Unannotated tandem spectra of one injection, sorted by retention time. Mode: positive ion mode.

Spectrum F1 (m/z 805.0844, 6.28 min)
415.2815; 100 / 416.2849; 23 / 433.2910; 6 / 608.4191; 10 / 608.9217; 8

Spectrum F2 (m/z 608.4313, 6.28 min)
339.2682; 5 / 357.2788; 100 / 358.2813; 35 / 359.2844; 4 / 403.2684; 6 / 403.7668; 4 / 412.2748; 11 / 412.7754; 6 / 431.2495; 8 / 449.2582; 9

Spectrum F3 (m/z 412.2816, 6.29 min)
95.0849; 4 / 107.0858; 4 / 135.1166; 6 / 149.1324; 5 / 163.1485; 4 / 181.1206; 5 / 189.1629; 5 / 195.1387; 7 / 201.1650; 4 / 221.1539; 11 / 229.1948; 4 / 243.2092; 7 / 261.1854; 5 / 275.2064; 5 / 339.2693; 5 / 357.2782; 100 / 358.2829; 15 / 397.3124; 5

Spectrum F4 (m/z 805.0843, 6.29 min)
415.2819; 100 / 416.2854; 22 / 433.2923; 6 / 608.4201; 9 / 608.9203; 7

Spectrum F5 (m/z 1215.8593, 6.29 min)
821.5208; 5 / 823.5402; 100 / 824.5446; 59 / 825.5457; 19 / 829.5533; 18 / 830.5582; 5

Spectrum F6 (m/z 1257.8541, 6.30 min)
473.2401; 100 / 474.2423; 25 / 475.2376; 33 / 476.2417; 7 / 865.5346; 41 / 866.5412; 17 / 867.5366; 15 / 868.5364; 8

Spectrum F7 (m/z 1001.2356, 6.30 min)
357.2691; 5 / 402.7551; 5 / 415.2791; 7 / 456.2464; 5 / 605.2822; 14 / 606.4061; 12 / 606.9028; 5 / 607.4110; 14 / 607.9071; 22 / 608.4152; 100 / 608.9232; 70 / 609.3565; 5 / 609.4247; 25 / 609.9223; 14 / 610.4121; 17 / 611.3113; 8 / 804.5724; 11 / 805.0726; 8 / 823.5348; 11 / 998.5294; 5

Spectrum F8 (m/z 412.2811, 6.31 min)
121.1013; 6 / 135.1139; 7 / 145.1019; 5 / 147.1150; 7 / 159.1154; 5 / 161.1320; 9 / 163.1446; 4 / 175.1497; 8 / 195.1340; 5 / 201.1619; 7 / 207.1372; 5 / 215.1775; 5 / 221.1534; 9 / 223.1684; 5 / 229.1942; 6 / 243.2076; 5 / 247.1699; 12 / 261.1850; 7 / 263.1999; 6 / 337.2523; 14 / 338.2572; 7 / 339.2678; 5 / 355.2621; 39 / 356.2709; 6 / 357.2780; 100 / 358.2846; 22 / 359.2880; 4 / 373.2740; 10

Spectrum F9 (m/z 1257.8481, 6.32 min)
471.2266; 29 / 472.2265; 6 / 473.2392; 100 / 474.2449; 24 / 475.2393; 31 / 476.2386; 7 / 829.5619; 5 / 863.5098; 23 / 864.5240; 14 / 865.5330; 30 / 866.5331; 21 / 867.5400; 9 / 868.5300; 6

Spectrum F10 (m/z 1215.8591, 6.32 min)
435.2434; 7 / 819.5129; 16 / 820.5099; 13 / 821.5267; 96 / 822.5300; 65 / 823.5384; 100 / 824.5421; 48 / 825.5336; 33 / 826.5257; 12 / 827.5417; 46 / 828.5453; 17 / 829.5552; 25 / 830.5623; 12

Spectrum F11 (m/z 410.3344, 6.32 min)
107.0846; 30 / 119.0849; 38 / 121.1005; 15 / 133.1027; 24 / 135.1163; 17 / 145.1010; 17 / 147.1153; 23 / 149.1328; 24 / 159.1183; 15 / 161.1293; 25 / 163.1490; 20 / 175.1472; 21 / 185.1310; 17 / 189.1649; 21 / 199.1478; 18 / 211.1483; 21 / 213.1662; 17 / 215.1790; 16 / 247.1691; 23 / 261.1860; 15 / 275.1998; 17 / 319.2393; 17 / 337.2507; 45 / 338.2579; 20 / 355.2614; 100 / 357.2786; 51 / 358.2799; 22 / 395.2304; 16

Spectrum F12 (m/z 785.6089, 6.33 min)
339.2675; 8 / 355.2632; 15 / 356.2661; 4 / 357.2788; 100 / 358.2823; 27 / 373.2740; 8 / 375.2880; 4

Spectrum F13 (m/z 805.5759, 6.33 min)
357.2778; 4 / 413.2662; 100 / 414.2697; 26 / 415.2811; 63 / 416.2857; 17

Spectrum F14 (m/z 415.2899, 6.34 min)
81.0706; 7 / 91.0531; 6 / 93.0693; 10 / 95.0817; 7 / 105.0697; 7 / 107.0853; 12 / 109.1001; 5 / 119.0855; 18 / 121.1015; 6 / 123.1174; 7 / 133.1013; 10 / 135.1164; 11 / 145.1025; 6 / 147.1193; 18 / 159.1174; 16 / 161.1320; 16 / 163.1458; 6 / 175.1504; 8 / 199.1510; 6 / 211.1478; 5 / 227.1810; 5 / 235.1680; 6 / 261.1855; 6 / 357.2781; 15 / 358.2829; 6 / 395.2231; 10 / 397.3058; 13 / 413.2645; 100

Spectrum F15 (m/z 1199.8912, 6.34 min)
413.2661; 95 / 414.2687; 27 / 415.2809; 94 / 416.2841; 24 / 433.2946; 5 / 805.5588; 20 / 806.5635; 8 / 807.5745; 100 / 808.5779; 54 / 809.5828; 18 / 810.5828; 5

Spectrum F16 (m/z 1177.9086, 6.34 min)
357.2785; 100 / 358.2810; 27 / 359.2862; 5 / 373.2719; 6 / 375.2884; 43 / 376.2945; 7 / 393.2999; 9 / 767.5852; 11 / 768.5946; 7 / 783.5775; 20 / 784.5833; 14 / 785.5933; 96 / 786.5963; 50 / 787.5978; 13

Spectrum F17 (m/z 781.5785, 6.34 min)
339.2680; 7 / 355.2632; 16 / 356.2661; 5 / 357.2783; 100 / 358.2815; 18 / 373.2734; 11 / 375.2889; 5

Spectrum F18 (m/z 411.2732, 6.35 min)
84.0800; 8 / 95.0851; 7 / 107.0860; 12 / 149.1315; 8 / 161.1321; 18 / 171.1148; 7 / 175.1488; 11 / 195.1351; 10 / 201.1635; 8 / 207.1379; 11 / 211.1521; 7 / 213.1624; 7 / 247.1691; 12 / 251.1224; 8 / 261.1839; 7 / 303.2350; 7 / 319.2434; 8 / 337.2547; 22 / 339.2740; 7 / 355.2633; 42 / 356.2669; 12 / 357.2789; 100 / 358.2823; 40 / 373.2713; 11 / 374.2827; 11 / 397.3081; 13 / 409.2513; 7 / 409.3367; 10

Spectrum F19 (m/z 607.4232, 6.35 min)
166.0838; 5 / 167.1067; 5 / 221.1533; 5 / 339.2691; 8 / 357.2786; 100 / 358.2832; 33 / 359.2883; 6 / 373.2751; 6 / 375.2813; 6 / 379.1779; 5 / 394.2584; 6 / 402.2632; 6 / 402.7638; 9 / 403.2621; 9 / 403.7686; 5 / 409.2046; 7 / 410.2540; 31 / 410.7550; 15 / 411.2654; 38 / 411.7671; 18 / 411.8190; 5 / 429.2364; 11 / 447.2426; 13 / 449.2610; 11 / 599.9105; 6 / 605.3120; 7

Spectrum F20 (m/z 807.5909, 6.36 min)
413.2659; 88 / 414.2696; 19 / 415.2814; 100 / 416.2861; 25 / 417.2892; 5 / 433.2924; 7

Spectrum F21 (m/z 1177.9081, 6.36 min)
357.2775; 100 / 358.2836; 12 / 359.2850; 7 / 373.2830; 6 / 375.2893; 46 / 376.2838; 7 / 377.3027; 5 / 393.3022; 13 / 767.5970; 6 / 768.5822; 5 / 783.5646; 8 / 783.5917; 11 / 784.5812; 9 / 785.5952; 100 / 786.5958; 51 / 787.6038; 10

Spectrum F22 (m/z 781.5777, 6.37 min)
339.2691; 8 / 355.2625; 10 / 357.2790; 100 / 358.2815; 19 / 373.2732; 9 / 375.2888; 6

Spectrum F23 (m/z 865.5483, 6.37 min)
80.9483; 8 / 193.0793; 6 / 197.0695; 7 / 413.2657; 6 / 437.2654; 12 / 471.2251; 26 / 471.3054; 17 / 472.2216; 10 / 473.2426; 100 / 473.3213; 20 / 474.2440; 37 / 474.3259; 14 / 475.2368; 43 / 476.2454; 18

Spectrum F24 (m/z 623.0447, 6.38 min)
269.9355; 6 / 291.9375; 6 / 311.9482; 5 / 331.9531; 10 / 351.9579; 7 / 393.9703; 19 / 413.9765; 13 / 415.9719; 15 / 455.9890; 24 / 457.9885; 5 / 475.9926; 19 / 477.9869; 42 / 478.9882; 5 / 540.0058; 100 / 541.0106; 12 / 558.0160; 32 / 559.0193; 5

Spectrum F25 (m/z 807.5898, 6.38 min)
413.2650; 98 / 414.2667; 25 / 415.2797; 100 / 416.2860; 17 / 417.2946; 5 / 433.2970; 8

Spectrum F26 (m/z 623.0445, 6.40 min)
289.9443; 7 / 331.9523; 4 / 351.9617; 7 / 353.9555; 5 / 393.9699; 14 / 413.9760; 9 / 415.9736; 15 / 455.9874; 13 / 457.9815; 6 / 475.9910; 16 / 477.9893; 34 / 478.9804; 4 / 540.0055; 100 / 541.0074; 12 / 558.0172; 36

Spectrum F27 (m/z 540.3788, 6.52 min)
107.0818; 5 / 120.0803; 31 / 123.0439; 6 / 137.0534; 6 / 137.0958; 7 / 158.1092; 5 / 161.1317; 6 / 166.0854; 100 / 167.0921; 11 / 189.1201; 5 / 203.1436; 6 / 211.1478; 17 / 213.1641; 8 / 214.1660; 5 / 229.1590; 11 / 229.1941; 7 / 239.1783; 7 / 248.1307; 6 / 257.1926; 5 / 297.2221; 5 / 297.2556; 7 / 321.2589; 36 / 339.2681; 33 / 340.2731; 12 / 341.2748; 5 / 408.2504; 5 / 504.3464; 36 / 505.3476; 12

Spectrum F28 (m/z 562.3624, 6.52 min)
179.1028; 26 / 185.0141; 32 / 188.0700; 49 / 397.2718; 100 / 446.2393; 23

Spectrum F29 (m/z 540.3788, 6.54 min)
107.0858; 5 / 120.0804; 62 / 121.0835; 11 / 133.1010; 6 / 135.1176; 8 / 147.1148; 7 / 159.1166; 7 / 166.0860; 100 / 167.0889; 10 / 201.1642; 10 / 211.1483; 9 / 213.1633; 8 / 215.1786; 18 / 225.1646; 6 / 227.1784; 7 / 229.1578; 7 / 229.1921; 7 / 231.1732; 5 / 239.1786; 5 / 243.1730; 11 / 248.1296; 8 / 297.2206; 7 / 321.2574; 32 / 322.2597; 11 / 339.2680; 43 / 340.2708; 14 / 504.3454; 38 / 505.3509; 14

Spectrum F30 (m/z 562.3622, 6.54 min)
188.0686; 65 / 336.1831; 15 / 397.2711; 100 / 398.2858; 13 / 415.2871; 19 / 544.3264; 23 / 545.3436; 19

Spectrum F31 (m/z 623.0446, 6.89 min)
289.9419; 5 / 331.9550; 6 / 333.9512; 4 / 351.9601; 9 / 373.9666; 4 / 393.9702; 17 / 413.9768; 14 / 415.9732; 12 / 455.9888; 16 / 457.9854; 6 / 475.9952; 18 / 477.9876; 39 / 478.9883; 6 / 540.0053; 100 / 541.0087; 11 / 558.0178; 30

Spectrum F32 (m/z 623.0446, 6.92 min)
125.9907; 5 / 289.9437; 6 / 331.9514; 9 / 333.9501; 5 / 351.9581; 9 / 391.9732; 4 / 393.9714; 19 / 395.9651; 4 / 413.9749; 11 / 415.9692; 11 / 455.9868; 17 / 457.9912; 5 / 475.9933; 23 / 477.9894; 37 / 478.9887; 6 / 540.0057; 100 / 541.0076; 11 / 558.0172; 27

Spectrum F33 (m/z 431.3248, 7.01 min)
81.0687; 7 / 85.0649; 9 / 95.0838; 13 / 105.0706; 6 / 107.0885; 9 / 109.1006; 12 / 113.0582; 14 / 121.0996; 19 / 133.0995; 17 / 135.1162; 11 / 140.0657; 7 / 143.0826; 6 / 145.1026; 9 / 147.1158; 23 / 151.1099; 7 / 157.0997; 32 / 159.1161; 25 / 173.1290; 9 / 175.1111; 22 / 183.1160; 6 / 197.1344; 9 / 211.1485; 22 / 225.1610; 10 / 253.1953; 96 / 254.1996; 32 / 255.2006; 7 / 271.2068; 100 / 272.2098; 25

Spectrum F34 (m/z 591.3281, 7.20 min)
180.1019; 25 / 181.1083; 8 / 197.0790; 5 / 271.1367; 6 / 291.1920; 4 / 299.1416; 25 / 301.1545; 100 / 302.1563; 19 / 303.1708; 20 / 466.2304; 12 / 467.2378; 5

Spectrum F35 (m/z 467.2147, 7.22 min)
126.9424; 6 / 132.9843; 5 / 193.0852; 6 / 198.9645; 100 / 216.9754; 7 / 242.9516; 38 / 311.0886; 36 / 312.0864; 5 / 355.0791; 69 / 421.2760; 8 / 465.3076; 5

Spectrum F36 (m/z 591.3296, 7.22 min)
180.1013; 30 / 181.1039; 5 / 299.1354; 14 / 300.1370; 5 / 301.1549; 100 / 302.1574; 26 / 303.1716; 25 / 304.1728; 9 / 466.2336; 11 / 467.2367; 5

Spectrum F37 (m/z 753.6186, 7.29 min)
135.1161; 5 / 149.1323; 10 / 163.1473; 7 / 177.1638; 6 / 195.1372; 8 / 209.1538; 5 / 235.1696; 4 / 245.2262; 4 / 249.1848; 6 / 263.2000; 7 / 323.2738; 10 / 341.2839; 18 / 342.2894; 5 / 359.2943; 100 / 360.2973; 29

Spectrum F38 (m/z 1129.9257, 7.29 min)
341.2831; 9 / 359.2944; 100 / 360.2980; 25 / 735.5915; 6 / 753.6040; 10 / 754.6081; 5

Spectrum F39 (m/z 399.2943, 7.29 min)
67.0541; 15 / 81.0688; 58 / 93.0689; 20 / 95.0859; 62 / 105.0687; 25 / 107.0854; 68 / 109.1014; 84 / 121.0996; 100 / 123.0784; 16 / 123.1178; 28 / 133.1013; 30 / 135.1159; 74 / 145.0997; 15 / 147.1153; 30 / 149.1324; 70 / 161.1314; 47 / 163.1463; 35 / 187.1477; 15 / 189.1638; 15 / 195.1358; 17 / 201.1656; 15 / 203.1807; 17 / 209.1541; 14 / 213.1625; 18 / 215.1796; 19 / 263.1988; 24 / 323.2740; 18 / 359.2933; 26

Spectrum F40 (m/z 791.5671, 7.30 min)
237.1125; 5 / 359.2933; 20 / 360.2945; 5 / 415.2509; 80 / 416.2622; 15 / 421.2826; 4 / 433.2629; 79 / 434.2675; 30 / 435.2702; 9 / 451.2719; 100 / 452.2763; 21 / 453.2884; 5 / 455.2647; 5 / 755.5292; 8 / 756.5363; 4

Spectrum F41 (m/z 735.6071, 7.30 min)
109.1010; 5 / 133.1024; 4 / 135.1151; 11 / 137.1355; 5 / 149.1348; 22 / 177.1622; 6 / 195.1367; 11 / 197.0773; 4 / 205.1584; 8 / 205.1964; 4 / 209.1498; 5 / 223.1699; 6 / 235.1680; 9 / 245.1920; 5 / 245.2243; 4 / 249.1827; 9 / 259.2046; 4 / 263.2066; 7 / 323.2753; 21 / 341.2793; 35 / 342.2882; 5 / 359.2930; 100 / 360.2997; 47 / 383.2137; 6

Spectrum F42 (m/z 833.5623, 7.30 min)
80.9475; 26 / 82.9439; 9 / 359.3017; 4 / 457.2448; 100 / 457.3311; 5 / 458.2481; 25 / 459.2416; 40 / 460.2510; 15 / 791.5468; 4

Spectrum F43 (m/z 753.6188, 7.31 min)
135.1163; 6 / 149.1318; 8 / 163.1474; 7 / 177.1634; 6 / 191.1796; 4 / 195.1373; 8 / 209.1530; 6 / 245.2260; 5 / 249.1845; 7 / 263.2008; 5 / 323.2732; 10 / 341.2835; 20 / 342.2877; 5 / 359.2945; 100 / 360.2981; 28

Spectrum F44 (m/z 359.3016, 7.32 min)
79.0541; 20 / 81.0695; 44 / 91.0534; 17 / 93.0700; 50 / 95.0852; 65 / 105.0690; 19 / 107.0858; 100 / 109.1009; 56 / 119.0851; 21 / 121.1006; 94 / 123.1161; 21 / 133.1011; 33 / 135.0805; 11 / 135.1163; 95 / 145.0998; 10 / 147.1174; 24 / 149.1321; 61 / 153.0901; 11 / 161.1326; 15 / 163.1109; 13 / 163.1485; 34 / 175.1499; 18 / 177.1257; 17 / 177.1634; 14 / 189.1622; 27 / 195.1362; 12 / 249.1862; 11 / 263.1992; 12

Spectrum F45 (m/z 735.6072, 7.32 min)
135.1192; 7 / 149.1313; 11 / 151.1490; 7 / 163.1506; 10 / 177.1626; 6 / 191.1796; 5 / 193.0793; 5 / 195.1373; 10 / 203.1787; 5 / 209.1551; 6 / 217.1942; 9 / 223.1649; 5 / 237.1122; 9 / 246.2330; 7 / 249.1817; 12 / 263.2011; 11 / 264.2016; 8 / 277.2095; 6 / 303.2329; 6 / 323.2739; 24 / 324.2748; 5 / 341.2812; 27 / 342.2856; 8 / 357.2152; 5 / 359.2955; 100 / 360.2970; 43 / 361.3024; 6 / 437.2197; 6

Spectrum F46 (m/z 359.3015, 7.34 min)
67.0546; 21 / 79.0534; 13 / 81.0693; 43 / 83.0854; 11 / 91.0546; 21 / 93.0697; 42 / 95.0850; 80 / 105.0689; 32 / 107.0850; 80 / 109.1010; 47 / 119.0847; 19 / 121.1007; 72 / 123.1159; 22 / 133.1009; 30 / 135.1162; 100 / 136.1204; 11 / 145.1016; 15 / 147.1165; 24 / 149.0944; 12 / 149.1322; 56 / 159.1163; 20 / 161.1319; 15 / 163.1469; 20 / 173.1315; 11 / 177.1261; 10 / 177.1618; 14 / 179.1074; 12 / 189.1636; 13

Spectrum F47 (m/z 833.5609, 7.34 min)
80.9471; 21 / 82.9438; 11 / 401.1775; 6 / 451.2725; 4 / 457.2455; 100 / 457.3230; 4 / 458.2512; 31 / 459.2443; 25 / 460.2469; 8 / 791.5540; 8

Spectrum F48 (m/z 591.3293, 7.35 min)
83.0874; 4 / 124.0755; 7 / 137.0570; 5 / 180.1014; 29 / 181.1028; 6 / 182.1017; 4 / 301.1546; 100 / 302.1564; 19 / 303.1695; 19 / 304.1669; 5 / 389.3046; 4 / 400.2834; 6 / 466.2352; 7

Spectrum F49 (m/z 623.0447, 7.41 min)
289.9417; 5 / 291.9341; 4 / 331.9557; 9 / 351.9580; 7 / 391.9736; 6 / 393.9702; 17 / 413.9743; 10 / 415.9724; 10 / 455.9872; 16 / 475.9945; 20 / 477.9878; 34 / 540.0057; 100 / 541.0110; 9 / 558.0170; 26

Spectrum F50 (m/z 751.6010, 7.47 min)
121.1028; 6 / 123.0441; 6 / 135.1157; 7 / 147.1198; 5 / 157.1028; 5 / 179.0643; 5 / 226.9514; 5 / 229.1532; 8 / 235.1684; 5 / 243.2095; 4 / 253.0801; 4 / 319.2289; 4 / 339.2667; 28 / 357.2775; 100 / 358.2896; 13 / 359.2905; 14 / 360.2986; 5 / 375.2861; 34 / 376.2964; 5 / 427.1960; 4 / 618.1995; 5

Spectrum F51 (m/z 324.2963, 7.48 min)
62.0603; 23 / 67.0546; 53 / 69.0693; 26 / 79.0540; 35 / 80.0587; 6 / 81.0696; 100 / 82.0719; 8 / 83.0492; 8 / 83.0855; 9 / 91.0538; 33 / 93.0698; 29 / 94.0730; 6 / 95.0853; 73 / 97.0637; 5 / 98.0606; 8 / 105.0700; 19 / 107.0841; 17 / 109.1008; 32 / 111.0786; 5 / 112.0744; 6 / 119.0842; 17 / 121.0999; 5 / 123.1150; 6 / 133.1015; 14 / 147.1127; 6 / 154.1220; 5 / 161.1318; 4 / 306.2807; 23

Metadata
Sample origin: Homo sapiens
MS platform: maXis
Preparation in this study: Stool extracted overnight at 4 C in 70% methanol with sulfamethoxazole standard, diluted 1:4; Kinetex C18 UPLC, Bruker maxis qTOF, positive mode, data-dependent MS2.
Material: feces
Clinical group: Crohn's disease
Data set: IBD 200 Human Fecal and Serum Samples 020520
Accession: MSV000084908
